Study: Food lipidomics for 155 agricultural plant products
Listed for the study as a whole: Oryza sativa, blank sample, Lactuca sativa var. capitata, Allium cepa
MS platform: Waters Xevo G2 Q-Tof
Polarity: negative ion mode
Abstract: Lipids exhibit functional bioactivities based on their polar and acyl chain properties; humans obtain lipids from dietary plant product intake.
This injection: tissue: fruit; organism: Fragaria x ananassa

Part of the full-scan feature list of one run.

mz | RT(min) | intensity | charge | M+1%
838.428 | 3.49 | 4.0e2 | - | -
800.546 | 3.49 | 2.9e2 | - | -
837.474 | 3.50 | 1.5e2 | - | -
901.346 | 3.50 | 1.2e2 | - | -
121.036 | 3.51 | 1.4e2 | - | -
322.720 | 3.53 | 4.5e2 | - | -
191.020 | 3.54 | 3.2e2 | - | -
187.943 | 3.56 | 1.4e2 | - | -
899.492 | 3.56 | 4.3e2 | 1 | 59
695.461 | 3.56 | 1.7e2 | - | -
841.510 | 3.57 | 4.3e2 | - | -
299.204 | 3.57 | 2.3e2 | - | -
148.050 | 3.57 | 1.2e2 | - | -
122.035 | 3.59 | 1.3e2 | - | -
102.933 | 3.59 | 1.0e2 | - | -
955.481 | 3.59 | 9.7e1 | - | -
938.520 | 3.61 | 1.6e2 | - | -
890.536 | 3.62 | 4.2e2 | - | -
874.489 | 3.62 | 3.3e2 | - | -
860.517 | 3.62 | 2.2e2 | - | -
844.415 | 3.64 | 4.9e2 | - | -
1512.998 | 3.64 | 2.7e2 | - | -
782.502 | 3.64 | 2.5e2 | - | -
322.714 | 3.64 | 2.3e2 | - | -
134.033 | 3.64 | 1.3e2 | - | -
825.524 | 3.66 | 4.6e2 | - | -
1523.024 | 3.66 | 3.5e2 | - | -
158.977 | 3.67 | 4.2e2 | - | -
890.500 | 3.68 | 2.9e2 | - | -
846.508 | 3.68 | 2.3e2 | - | -
1577.994 | 3.69 | 4.0e2 | - | -
142.878 | 3.69 | 1.8e2 | - | -
320.721 | 3.71 | 2.5e2 | - | -
318.718 | 3.71 | 1.4e2 | - | -
925.413 | 3.72 | 1.0e2 | - | -
106.041 | 3.73 | 2.6e2 | - | -
459.371 | 3.73 | 9.9e1 | - | -
710.478 | 3.74 | 4.9e2 | - | -
299.197 | 3.74 | 2.1e2 | - | -
107.023 | 3.74 | 1.7e2 | - | -
